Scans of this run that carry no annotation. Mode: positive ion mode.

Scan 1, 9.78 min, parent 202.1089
- 161.0823:100
- 202.1092:15
- 120.0560:15
- 93.0452:6
- 162.0885:5
- 179.0930:5
- 134.0717:5
- 79.0298:5
- 121.0640:4
- 175.0977:4
- 64.0054:3
- 119.0606:3
- 95.0608:3

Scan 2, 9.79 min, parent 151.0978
- 151.0975:100
- 111.0793:78
- 110.0716:50
- 124.0869:17
- 109.0764:16
- 134.0712:12
- 68.0501:10
- 69.0453:9
- 67.0296:9
- 83.0608:8
- 84.0561:7
- 110.0833:6
- 82.0657:4
- 95.0607:4
- 122.0714:4
- 97.0762:4
- 123.0918:4
- 68.0331:4
- 135.0917:3
- 93.0451:3
- 107.0607:3
- 58.0657:3

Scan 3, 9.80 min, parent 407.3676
- 95.0859:100
- 109.1014:82
- 163.1480:65
- 121.1012:54
- 81.0703:48
- 123.1169:45
- 407.3676:43
- 107.0857:40
- 269.2260:39
- 135.1168:39
- 69.0705:38
- 191.1795:32
- 255.2105:32
- 137.1325:31
- 177.1637:30
- 119.0857:30
- 203.1795:29
- 215.1796:28
- 133.1011:26
- 175.1480:26
- 149.1323:24
- 147.1167:24

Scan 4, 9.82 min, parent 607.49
- 607.4916:100
- 165.0913:7
- 230.0718:7
- 93.0700:6
- 81.0704:6
- 203.1070:5
- 121.1013:5
- 67.0549:5
- 95.0856:5
- 107.0856:5
- 345.2067:4
- 140.1716:4
- 244.8182:4
- 405.7289:4
- 374.7831:3
- 133.1008:3
- 97.8769:3
- 69.0704:3
- 127.9774:3

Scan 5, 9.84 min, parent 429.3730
- 165.0909:100
- 163.1116:17
- 57.0706:16
- 205.1221:13
- 71.0861:13
- 177.0910:13
- 191.1065:12
- 149.0961:10
- 164.0833:8
- 85.1016:8
- 175.1116:5
- 95.0859:5
- 81.0704:5
- 219.1381:5
- 166.0945:5
- 69.0705:4
- 109.1014:3

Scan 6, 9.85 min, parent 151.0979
- 151.0977:100
- 111.0794:79
- 110.0716:52
- 109.0765:16
- 124.0871:16
- 134.0713:12
- 69.0454:12
- 68.0501:10
- 83.0609:8
- 84.0561:8
- 67.0297:8
- 110.0834:7
- 82.0657:6
- 95.0608:4
- 123.0919:4
- 122.0715:4
- 97.0764:4
- 93.0453:3
- 107.0606:3
- 68.0331:3
- 56.0503:3
- 81.0452:3

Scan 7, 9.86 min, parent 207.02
- 115.9643:100
- 133.9748:25
- 137.0822:18
- 95.0610:5
- 179.0928:4
- 184.0017:4
- 116.9718:4
- 161.0821:4
- 110.0716:3
- 189.1134:3
- 148.0867:3

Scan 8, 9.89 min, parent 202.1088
- 161.0821:100
- 202.1088:18
- 120.0558:16
- 93.0452:6
- 179.0924:6
- 79.0296:6
- 134.0714:6
- 121.0639:5
- 162.0882:5
- 119.0604:3

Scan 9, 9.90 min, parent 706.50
- 495.2656:100
- 439.2029:54
- 383.1400:12
- 496.2691:11
- 551.3293:10
- 57.0706:6
- 440.2086:5
- 63.9017:4
- 63.9054:3

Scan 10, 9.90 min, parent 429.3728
- 165.0910:100
- 57.0706:16
- 71.0861:15
- 163.1116:14
- 177.0910:13
- 205.1222:12
- 191.1064:12
- 149.0962:9
- 164.0830:8
- 85.1017:8
- 175.1119:6
- 95.0858:5
- 219.1376:5
- 166.0945:5
- 81.0704:5
- 64.0474:5
- 109.1013:4
- 69.0705:4
- 201.1275:3
- 83.0860:3

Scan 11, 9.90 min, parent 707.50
- 495.2657:100
- 439.2032:56
- 496.2692:43
- 440.2064:19
- 383.1405:15
- 551.3283:10
- 57.0706:7
- 552.3311:5
- 384.1442:4
- 497.2724:4

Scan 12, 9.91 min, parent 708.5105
- 495.2657:100
- 496.2690:59
- 439.2031:54
- 440.2065:30
- 497.2724:14
- 383.1410:13
- 551.3276:12
- 57.0706:8
- 552.3322:7
- 441.2099:7
- 384.1440:6

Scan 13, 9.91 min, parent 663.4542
- 439.2032:100
- 495.2658:95
- 383.1405:47
- 57.0706:13
- 496.2693:11
- 440.2064:10
- 327.0775:10
- 384.1438:4

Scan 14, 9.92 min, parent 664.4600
- 439.2030:100
- 495.2655:80
- 383.1403:51
- 496.2689:44
- 440.2064:40
- 57.0706:17
- 384.1435:15
- 327.0774:13

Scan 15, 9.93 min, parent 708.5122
- 495.2655:100
- 496.2689:70
- 439.2030:58
- 440.2064:30
- 497.2719:20
- 383.1408:15
- 551.3279:12
- 441.2090:10
- 57.0706:9
- 552.3320:9
- 384.1439:7
- 498.2756:4
- 553.3348:3

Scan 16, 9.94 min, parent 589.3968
- 589.3963:100
- 477.2713:46
- 533.3337:34
- 421.2087:31
- 306.1633:18
- 289.1367:18
- 250.1009:10
- 245.1532:8
- 231.0982:6
- 365.1461:6
- 233.0742:5
- 534.3360:5
- 309.0831:5
- 478.2742:4
- 247.1805:4
- 57.0705:4
- 422.2123:3
- 118.9737:1
- 71.0860:1

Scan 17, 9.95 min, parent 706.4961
- 495.2654:100
- 439.2028:52
- 496.2692:13
- 383.1404:11
- 551.3266:10
- 440.2069:6
- 57.0706:5

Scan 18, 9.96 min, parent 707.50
- 495.2659:100
- 439.2033:54
- 496.2694:38
- 440.2069:18
- 383.1408:15
- 551.3280:11
- 57.0706:7
- 552.3309:5
- 384.1432:4
- 64.0443:3

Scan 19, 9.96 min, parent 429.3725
- 165.0911:100
- 57.0706:18
- 163.1118:16
- 177.0911:14
- 205.1224:14
- 71.0862:13
- 191.1067:12
- 149.0962:12
- 164.0833:9
- 85.1017:8
- 95.0860:7
- 81.0704:6
- 175.1120:6
- 69.0705:5
- 166.0945:5
- 219.1373:5
- 64.0574:4
- 201.1274:4
- 109.1016:3
- 137.0964:3
- 311.2937:3

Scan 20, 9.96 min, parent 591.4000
- 591.3971:100
- 478.2744:61
- 534.3372:48
- 422.2118:38
- 479.2706:36
- 535.3345:31
- 289.1368:25
- 423.2069:23
- 306.1630:21
- 307.1661:20
- 290.1401:19
- 421.2083:17
- 477.2706:16
- 250.1007:15
- 57.0706:9
- 233.0744:9
- 251.1041:8
- 231.0984:8
- 247.1804:7
- 366.1487:7
- 291.1321:6
- 533.3360:6

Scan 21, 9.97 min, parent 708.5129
- 495.2658:100
- 439.2032:50
- 496.2695:40
- 440.2065:19
- 383.1394:13
- 551.3290:13
- 57.0706:7
- 497.2733:6
- 384.1436:4
- 552.3314:4
- 441.2097:3

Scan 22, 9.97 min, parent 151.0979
- 151.0980:100
- 111.0796:81
- 110.0718:48
- 124.0873:16
- 109.0767:15
- 134.0716:11
- 68.0502:9
- 69.0454:9
- 67.0298:9
- 83.0610:8
- 84.0562:5
- 68.0332:4
- 95.0609:4
- 82.0658:4
- 122.0716:3
- 97.0765:3
- 123.0922:3
- 135.0919:3
- 81.0454:3
- 56.0504:3

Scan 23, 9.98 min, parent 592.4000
- 592.3984:100
- 479.2715:67
- 423.2069:50
- 535.3345:49
- 480.2719:34
- 536.3358:27
- 424.2089:19
- 306.1636:18
- 307.1667:16
- 308.1614:15
- 290.1396:15
- 289.1375:14
- 291.1332:14
- 478.2740:14
- 422.2130:12
- 367.1427:12
- 250.1013:12
- 57.0707:9
- 252.0962:9
- 311.2946:9
- 311.0817:8
- 247.1808:7

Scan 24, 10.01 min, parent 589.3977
- 589.3961:100
- 477.2713:41
- 421.2085:33
- 533.3339:31
- 289.1366:19
- 306.1630:18
- 250.1006:8
- 231.0981:6
- 365.1464:6
- 478.2740:6
- 247.1796:5
- 233.0734:4
- 309.0840:4
- 534.3367:3
- 422.2119:3
- 191.1175:2

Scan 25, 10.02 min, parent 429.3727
- 165.0909:100
- 57.0705:20
- 163.1115:16
- 71.0861:15
- 164.0830:13
- 191.1063:13
- 205.1221:12
- 177.0908:12
- 149.0960:11
- 85.1017:8
- 175.1119:7
- 95.0859:6
- 81.0702:5
- 219.1374:5
- 166.0940:5
- 69.0704:5
- 109.1013:4
- 83.0859:4
- 201.1272:3
- 159.1166:3

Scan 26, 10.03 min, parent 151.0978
- 151.0975:100
- 111.0793:79
- 110.0715:45
- 124.0869:15
- 109.0763:14
- 134.0712:13
- 69.0452:11
- 68.0500:10
- 67.0297:9
- 83.0608:8
- 84.0561:7
- 68.0331:4
- 82.0656:4
- 97.0763:4
- 95.0606:4
- 122.0713:3
- 135.0916:3
- 93.0450:3
- 107.0605:3
- 56.0502:3
- 81.0453:2

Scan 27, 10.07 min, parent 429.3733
- 165.0909:100
- 57.0705:17
- 163.1116:16
- 205.1222:15
- 71.0861:14
- 191.1064:13
- 177.0910:13
- 149.0959:10
- 164.0830:9
- 85.1018:7
- 95.0859:7
- 81.0704:6
- 219.1374:6
- 175.1119:5
- 166.0941:5
- 69.0705:5
- 311.2937:4
- 201.1273:3

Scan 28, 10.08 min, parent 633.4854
- 633.4844:100
- 204.1118:72
- 367.1877:15
- 147.0413:13
- 451.3561:3
- 95.0860:3
- 205.1157:3
- 93.0702:3
- 81.0704:2

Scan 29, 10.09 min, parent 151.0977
- 151.0977:100
- 111.0794:83
- 110.0716:47
- 124.0871:16
- 109.0765:15
- 134.0713:11
- 68.0501:10
- 69.0453:10
- 67.0297:9
- 83.0609:9
- 84.0561:6
- 110.0834:6
- 82.0656:4
- 97.0764:4
- 122.0716:4
- 68.0331:4
- 93.0452:4
- 135.0917:4
- 95.0609:4
- 123.0918:3
- 59.0611:3
- 107.0606:3

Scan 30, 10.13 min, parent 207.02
- 115.9643:100
- 137.0822:22
- 133.9748:21
- 179.0921:5
- 161.0822:5
- 95.0607:4
- 112.0873:4
- 165.1134:4
- 148.0869:4
- 184.0018:4
- 189.1134:4

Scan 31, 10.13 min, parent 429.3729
- 165.0911:100
- 57.0706:18
- 163.1118:14
- 191.1068:13
- 71.0862:13
- 205.1223:12
- 177.0910:12
- 164.0833:11
- 149.0961:10
- 85.1017:8
- 95.0860:6
- 175.1119:6
- 81.0704:5
- 219.1370:5
- 69.0705:4
- 83.0860:4
- 109.1015:4
- 166.0945:4
- 311.2943:3

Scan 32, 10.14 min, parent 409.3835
- 95.0860:100
- 109.1015:67
- 81.0704:47
- 137.1325:40
- 123.1170:37
- 121.1015:36
- 135.1168:27
- 107.0860:23
- 69.0705:21
- 149.1328:21
- 111.1172:19
- 308.8077:18
- 409.3807:18
- 133.1012:15
- 161.1325:15
- 83.0859:15
- 257.2262:15
- 147.1168:14
- 175.1477:14
- 217.1947:13
- 203.1796:13
- 231.2102:13

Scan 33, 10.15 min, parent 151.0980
- 151.0977:100
- 111.0794:83
- 110.0716:49
- 124.0871:15
- 109.0766:13
- 134.0713:11
- 69.0453:10
- 68.0501:10
- 83.0609:7
- 84.0562:7
- 67.0297:7
- 110.0832:6
- 82.0657:5
- 64.0433:4
- 135.0918:4
- 95.0608:3
- 123.0920:3
- 122.0714:3
- 97.0762:3
- 81.0453:3
- 107.0606:3
- 68.0332:3

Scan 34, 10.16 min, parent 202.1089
- 161.0822:100
- 202.1093:19
- 120.0558:18
- 162.0884:7
- 121.0640:6
- 179.0926:6
- 134.0715:5
- 93.0452:5
- 79.0296:5
- 63.9056:4
- 119.0604:4
- 175.0972:4

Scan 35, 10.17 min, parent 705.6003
- 705.6012:100
- 495.2660:3
- 81.0705:2
- 641.1877:2
- 198.9186:1
- 239.0461:1
- 105.0696:1
- 470.1173:1
- 254.0408:1

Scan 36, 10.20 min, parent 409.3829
- 95.0858:100
- 109.1014:62
- 81.0703:59
- 137.1324:56
- 123.1170:37
- 308.8076:34
- 121.1014:29
- 135.1169:26
- 149.1324:25
- 107.0858:22
- 314.8190:20
- 69.0703:20
- 163.1479:19
- 161.1322:15
- 133.1010:14
- 336.8022:14
- 93.0703:14
- 119.0859:14
- 147.1172:13
- 111.1171:13
- 318.7910:12
- 231.2110:12

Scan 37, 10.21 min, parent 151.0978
- 151.0976:100
- 111.0794:82
- 110.0716:44
- 124.0871:16
- 109.0765:13
- 134.0713:11
- 68.0501:10
- 69.0453:9
- 67.0297:8
- 83.0608:7
- 110.0833:6
- 84.0562:6
- 82.0656:4
- 122.0713:4
- 68.0330:4
- 97.0764:4
- 95.0608:3
- 93.0452:3
- 123.0916:3
- 135.0919:3

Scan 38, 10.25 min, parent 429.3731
- 165.0910:100
- 57.0706:16
- 205.1223:14
- 163.1117:13
- 177.0910:12
- 71.0861:12
- 191.1065:11
- 164.0832:10
- 149.0960:10
- 85.1017:7
- 95.0859:6
- 81.0704:6
- 175.1118:6
- 311.2945:4
- 219.1379:4
- 166.0943:3
- 109.1013:3
- 201.1275:3

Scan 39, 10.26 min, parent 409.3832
- 95.0860:100
- 137.1325:65
- 109.1015:56
- 81.0704:55
- 123.1171:35
- 121.1014:35
- 149.1325:28
- 135.1169:26
- 231.2106:24
- 107.0859:21
- 69.0705:20
- 161.1326:16
- 271.2418:16
- 133.1013:15
- 147.1169:13
- 111.1172:13
- 163.1480:13
- 177.1635:12
- 83.0860:11
- 409.3839:10
- 119.0855:10
- 203.1791:9

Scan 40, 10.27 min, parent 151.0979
- 151.0977:100
- 111.0794:82
- 110.0717:48
- 124.0871:15
- 109.0764:14
- 134.0714:11
- 68.0501:9
- 67.0297:8
- 69.0453:8
- 83.0609:8
- 84.0562:6
- 82.0657:4
- 122.0715:4
- 95.0608:4
- 123.0918:4
- 63.9842:4
- 68.0331:3
- 93.0452:3

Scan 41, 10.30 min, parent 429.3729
- 165.0910:100
- 57.0706:18
- 205.1224:15
- 163.1117:14
- 71.0861:13
- 191.1066:12
- 164.0831:12
- 177.0911:12
- 149.0963:11
- 95.0859:7
- 85.1017:6
- 81.0704:6
- 311.2938:5
- 69.0706:5
- 219.1384:5
- 175.1115:5
- 109.1016:4
- 166.0942:4

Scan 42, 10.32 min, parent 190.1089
- 149.0820:100
- 148.0869:93
- 190.1082:73
- 107.0607:64
- 150.0900:33
- 80.0500:30
- 108.0559:26
- 67.0296:23
- 163.0979:22
- 122.0715:22
- 173.0820:17
- 66.0345:17
- 147.0665:13
- 111.0794:12
- 110.0715:12
- 109.0763:11
- 167.0068:10
- 133.1014:9
- 95.0606:8
- 124.0873:8
- 81.0452:8
- 108.0635:8

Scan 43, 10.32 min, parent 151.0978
- 151.0976:100
- 111.0793:89
- 110.0716:51
- 124.0870:17
- 109.0764:15
- 134.0712:11
- 68.0501:10
- 69.0453:10
- 67.0297:9
- 83.0608:9
- 84.0560:7
- 82.0656:5
- 63.9476:4
- 97.0764:4
- 95.0607:4
- 68.0331:4
- 122.0714:3
- 107.0607:3
- 135.0917:3
- 59.0610:3

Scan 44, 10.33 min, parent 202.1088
- 161.0822:100
- 120.0558:17
- 202.1088:17
- 179.0927:5
- 134.0714:5
- 93.0452:5
- 162.0895:5
- 79.0296:4
- 121.0642:4
- 175.0976:3
- 119.0609:3

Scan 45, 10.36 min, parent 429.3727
- 165.0909:100
- 57.0706:14
- 164.0831:13
- 205.1221:12
- 163.1116:12
- 191.1066:11
- 71.0861:11
- 177.0907:10
- 149.0961:8
- 85.1016:7
- 95.0859:6
- 81.0704:6
- 219.1376:6
- 69.0705:5
- 166.0942:5
- 175.1116:5
- 109.1013:4
- 83.0859:3
- 311.2941:3

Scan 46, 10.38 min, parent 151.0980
- 151.0976:100
- 111.0793:81
- 110.0715:49
- 124.0870:18
- 109.0764:13
- 134.0711:11
- 69.0453:10
- 68.0501:9
- 83.0608:9
- 67.0297:9
- 84.0561:6
- 123.0917:4
- 82.0656:4
- 68.0329:4
- 122.0714:4
- 95.0608:3
- 107.0606:3
- 93.0452:3
- 97.0764:3
- 135.0918:3
- 133.0753:3
- 56.0502:3

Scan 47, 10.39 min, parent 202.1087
- 161.0820:100
- 202.1087:19
- 120.0557:18
- 79.0295:7
- 179.0926:6
- 63.9530:6
- 162.0880:6
- 93.0451:6
- 134.0714:6
- 121.0640:5
- 175.0975:4
- 119.0608:4
- 102.0916:3

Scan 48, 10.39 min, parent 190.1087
- 149.0819:100
- 148.0868:82
- 190.1081:73
- 107.0607:55
- 150.0901:37
- 80.0499:31
- 122.0714:27
- 173.0821:24
- 67.0296:23
- 163.0975:22
- 108.0558:21
- 110.0713:15
- 149.0931:14
- 66.0343:12
- 109.0761:11
- 124.0867:10
- 111.0791:9
- 81.0453:9
- 68.0501:9
- 95.0604:8
- 162.1031:8
- 150.1016:5

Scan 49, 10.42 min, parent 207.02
- 115.9643:100
- 133.9747:22
- 137.0823:18
- 165.1139:4
- 95.0609:4
- 179.0930:3
- 161.0821:3
- 124.0871:3

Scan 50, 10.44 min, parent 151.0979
- 151.0977:100
- 111.0794:87
- 110.0716:50
- 124.0871:17
- 109.0765:13
- 134.0713:12
- 69.0453:11
- 67.0297:10
- 68.0501:9
- 83.0609:9
- 84.0560:6
- 82.0655:5
- 68.0330:4
- 135.0920:4
- 97.0764:4
- 95.0608:4
- 122.0717:3
- 93.0452:3
- 123.0918:3

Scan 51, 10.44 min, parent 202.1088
- 161.0822:100
- 202.1086:15
- 120.0559:14
- 179.0930:6
- 162.0885:6
- 93.0452:6
- 79.0297:5
- 63.9512:4
- 134.0715:4
- 175.0979:4
- 119.0606:3
- 121.0643:3

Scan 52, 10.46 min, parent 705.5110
- 705.5087:100
- 81.0705:1
- 495.2654:1
- 71.0857:1
- 230.9641:1
- 95.0862:1
- 134.1038:1
- 261.0728:1
- 145.1009:1
- 91.0124:1
- 95.0681:1
- 126.9014:1

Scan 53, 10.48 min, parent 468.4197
- 81.0704:100
- 69.0705:82
- 95.0859:68
- 84.0812:62
- 109.1015:45
- 93.0703:32
- 107.0858:30
- 468.4220:27
- 135.1169:26
- 121.1013:25
- 152.1434:21
- 147.1165:20
- 149.1325:16
- 133.1010:16
- 105.0702:15
- 58.0293:15
- 60.0450:14
- 67.0548:14
- 70.0656:14
- 83.0859:14
- 79.0547:13
- 123.1169:13

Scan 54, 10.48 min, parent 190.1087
- 149.0819:100
- 148.0869:83
- 190.1080:67
- 107.0607:63
- 150.0901:43
- 80.0500:38
- 67.0297:26
- 66.0343:21
- 163.0978:20
- 122.0714:20
- 108.0559:19
- 173.0819:19
- 110.0716:14
- 81.0452:13
- 147.0664:12
- 111.0795:12
- 124.0872:10
- 136.0868:10
- 95.0607:8
- 167.0069:8
- 146.0715:8
- 83.0610:8

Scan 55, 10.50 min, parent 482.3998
- 81.0704:100
- 69.0705:60
- 95.0860:47
- 107.0859:36
- 93.0704:26
- 109.1015:25
- 121.1015:22
- 482.3991:19
- 138.0916:18
- 124.0760:18
- 108.0811:15
- 79.0547:15
- 94.0656:15
- 105.0702:13
- 135.1169:12
- 67.0549:11
- 96.0813:11
- 133.1011:11
- 149.1325:11
- 119.0858:11
- 148.1117:10
- 147.1166:10

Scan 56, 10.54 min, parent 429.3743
- 165.0913:100
- 164.0835:15
- 205.1226:14
- 163.1120:14
- 57.0707:14
- 71.0862:13
- 177.0913:11
- 191.1071:11
- 149.0963:10
- 204.1751:9
- 85.1019:7
- 81.0705:6
- 95.0860:6
- 109.1014:6
- 69.0707:5
- 175.1121:5
- 219.1378:5
- 311.2952:4
- 166.0950:4
- 83.0861:4
- 187.1119:3
- 201.1280:3

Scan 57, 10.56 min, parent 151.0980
- 151.0976:100
- 111.0793:81
- 110.0715:47
- 124.0869:16
- 109.0763:15
- 134.0712:11
- 69.0453:11
- 67.0297:11
- 68.0500:10
- 83.0609:8
- 84.0560:7
- 68.0331:5
- 82.0656:4
- 122.0714:4
- 97.0763:4
- 123.0919:4
- 95.0605:4
- 135.0916:3
- 93.0451:3
- 56.0502:2
- 107.0606:2

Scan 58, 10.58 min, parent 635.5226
- 635.5239:100
- 81.0703:10
- 311.2938:10
- 57.0704:6
- 623.9195:6
- 92.9924:5
- 109.1015:5
- 185.0850:5
- 121.1013:5
- 87.0926:5
- 105.0697:4
- 67.0717:4

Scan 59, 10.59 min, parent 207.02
- 115.9643:100
- 133.9747:21
- 137.0822:19
- 95.0607:4
- 165.1134:3
- 179.0928:3
- 148.0866:3
- 184.0018:3
- 142.9749:3
- 189.1134:3
- 124.0871:3

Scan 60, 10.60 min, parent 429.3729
- 165.0910:100
- 57.0706:16
- 163.1118:13
- 164.0832:13
- 205.1222:12
- 177.0909:11
- 71.0862:11
- 191.1065:10
- 149.0961:9
- 81.0703:7
- 85.1017:7
- 95.0861:7
- 175.1121:5
- 311.2947:5
- 109.1016:4
- 219.1377:4
- 69.0704:4
- 83.0859:4
- 166.0944:4
- 177.1275:3

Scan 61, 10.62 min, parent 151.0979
- 151.0976:100
- 111.0794:82
- 110.0716:47
- 124.0871:18
- 109.0765:15
- 134.0713:11
- 68.0501:11
- 69.0453:11
- 67.0297:10
- 83.0608:9
- 84.0560:7
- 110.0833:6
- 68.0330:5
- 122.0715:4
- 82.0656:4
- 95.0608:4
- 97.0764:4
- 123.0919:3
- 93.0450:3
- 107.0606:3
- 56.0502:3
- 58.0658:3

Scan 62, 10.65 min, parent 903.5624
- 460.2252:100
- 492.2517:62
- 519.2384:58
- 825.5307:50
- 520.2438:31
- 505.2204:30
- 459.2168:29
- 461.2304:27
- 635.2855:21
- 473.2341:21
- 533.2553:20
- 547.2731:19
- 826.5340:17
- 515.2436:17
- 593.2755:15
- 531.2391:13
- 503.2443:12
- 493.2552:11
- 606.2833:11
- 575.2653:11
- 591.2599:9
- 548.2770:8

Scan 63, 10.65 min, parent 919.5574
- 531.2388:100
- 559.2335:53
- 591.2601:43
- 503.2440:36
- 515.2437:29
- 485.2335:25
- 532.2426:19
- 504.2502:18
- 476.2593:17
- 513.2283:14
- 659.2861:10
- 560.2376:9
- 599.2643:8
- 541.2229:8
- 592.2634:7
- 459.2155:7
- 627.2599:6
- 460.2216:6
- 477.2665:6
- 516.2482:5
- 518.2318:4
- 545.2568:4

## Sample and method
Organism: Euphorbiaceae
MS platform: Q-Exactive Plus
Preparation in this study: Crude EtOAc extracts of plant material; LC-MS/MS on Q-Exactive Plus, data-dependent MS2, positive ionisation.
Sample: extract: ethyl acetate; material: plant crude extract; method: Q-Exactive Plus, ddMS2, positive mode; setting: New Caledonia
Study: New Caledonian Euphorbiaceae part2
